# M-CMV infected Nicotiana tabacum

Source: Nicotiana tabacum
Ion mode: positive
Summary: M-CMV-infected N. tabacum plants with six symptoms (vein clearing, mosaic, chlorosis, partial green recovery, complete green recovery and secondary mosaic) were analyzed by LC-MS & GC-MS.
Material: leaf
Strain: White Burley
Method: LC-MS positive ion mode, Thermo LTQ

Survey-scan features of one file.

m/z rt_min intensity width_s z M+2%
740.4 6.24 2.7e4 7 - -
835.7 6.24 1.4e4 5 - -
239.4 6.24 1.3e4 10 - -
821.8 6.25 2.3e4 5 - -
763.6 6.25 2.0e4 4 - -
536.2 6.25 1.6e4 8 - -
796.5 6.25 1.6e4 4 - -
845.0 6.25 1.4e4 3 - -
892.6 6.25 1.4e4 8 1 -
800.5 6.26 6.2e4 6 1 -
879.6 6.26 5.3e4 4 - -
906.7 6.26 3.5e4 6 - -
905.5 6.26 2.7e4 4 - -
668.4 6.26 2.5e4 7 1 -
937.8 6.26 2.5e4 5 - -
878.5 6.26 2.2e4 6 - -
850.7 6.26 2.2e4 4 - -
745.6 6.26 1.4e4 5 - -
844.0 6.26 1.3e4 2 - -
885.7 6.26 6.1e4 10 - -
664.4 6.26 4.7e4 6 1 -
871.8 6.26 4.1e4 10 1 -
810.6 6.26 3.1e4 5 1 -
638.6 6.26 2.4e4 7 - -
223.3 6.26 2.0e4 4 - -
637.7 6.26 2.0e4 3 - -
851.8 6.26 2.0e4 6 - -
892.9 6.26 1.6e4 3 1 -
419.4 6.26 1.5e4 7 - -
804.5 6.26 1.5e4 5 - -
808.7 6.26 1.4e4 7 - -
681.8 6.26 1.4e4 6 - -
641.4 6.26 1.4e4 5 - -
974.3 6.26 1.3e4 3 - -
856.3 6.26 1.3e4 8 - -
699.7 6.27 6.0e4 9 - -
666.4 6.27 3.9e4 5 1 -
642.0 6.27 2.4e4 5 - -
788.5 6.27 1.9e4 5 - -
842.4 6.27 1.8e4 6 - -
898.8 6.27 1.7e4 8 1 -
884.3 6.27 1.4e4 4 - -
974.8 6.27 1.3e4 8 - -
654.4 6.27 1.3e4 5 - -
484.2 6.28 2.7e4 2 - -
903.1 6.28 2.0e4 2 - -
640.5 6.28 1.9e4 9 - -
643.5 6.28 1.8e4 5 - -
939.0 6.28 1.6e4 6 - -
862.1 6.28 1.5e4 9 - -
698.5 6.29 2.0e4 3 - -
385.4 6.29 2.0e4 2 - -
141.0 6.29 1.5e4 8 - -
904.1 6.30 6.6e4 3 - -
863.4 6.30 2.0e4 5 - -
839.8 6.30 1.4e4 5 - -
376.2 6.30 1.8e4 7 1 16
599.2 6.30 1.5e4 3 - -
618.0 6.30 1.5e4 4 - -
930.2 6.30 1.4e4 5 - -
288.2 6.30 1.3e4 13 - -
616.4 6.31 1.6e4 4 - -
212.7 6.32 2.3e4 4 - -
207.1 6.32 1.5e4 5 - -
94.2 6.33 3.3e4 18 - -
220.0 6.33 1.4e4 20 - -
105.1 6.34 4.5e4 9 - -
165.0 6.35 3.4e4 42 - -
272.1 6.35 1.5e4 7 - -
98.9 6.36 2.5e4 29 - -
205.1 6.38 6.0e4 25 - -
324.3 6.39 1.5e4 9 1 -
196.9 6.39 7.0e4 24 - -
295.1 6.39 3.8e4 12 - -
287.0 6.39 2.9e4 34 - -
232.0 6.39 1.7e4 14 - -
297.0 6.39 1.6e4 12 - -
305.1 6.40 2.3e4 34 - -
203.1 6.41 3.4e4 23 - -
186.1 6.44 5.8e4 30 - -
188.0 6.45 2.6e4 24 - -
204.1 6.46 4.5e4 33 - -
212.9 6.47 3.0e4 8 - -
193.9 6.47 2.7e4 25 - -
92.0 6.50 2.3e4 44 - -
82.3 6.55 1.3e4 10 - -
303.5 6.57 2.1e4 7 - -
286.2 6.61 1.3e4 5 - -
82.8 6.61 3.7e4 25 - -
295.8 6.62 4.8e4 4 - -
310.0 6.62 1.3e4 17 - -
232.1 6.64 1.4e4 15 - -
209.2 6.67 2.0e4 9 - -
303.5 6.71 1.5e4 7 - -
162.1 6.75 2.1e4 66 - -
95.5 6.79 2.9e4 5 - -
209.9 6.81 5.3e4 36 - -
286.2 6.86 1.3e4 17 - -
295.1 7.11 1.7e4 5 - -
295.4 7.37 3.0e4 4 - -
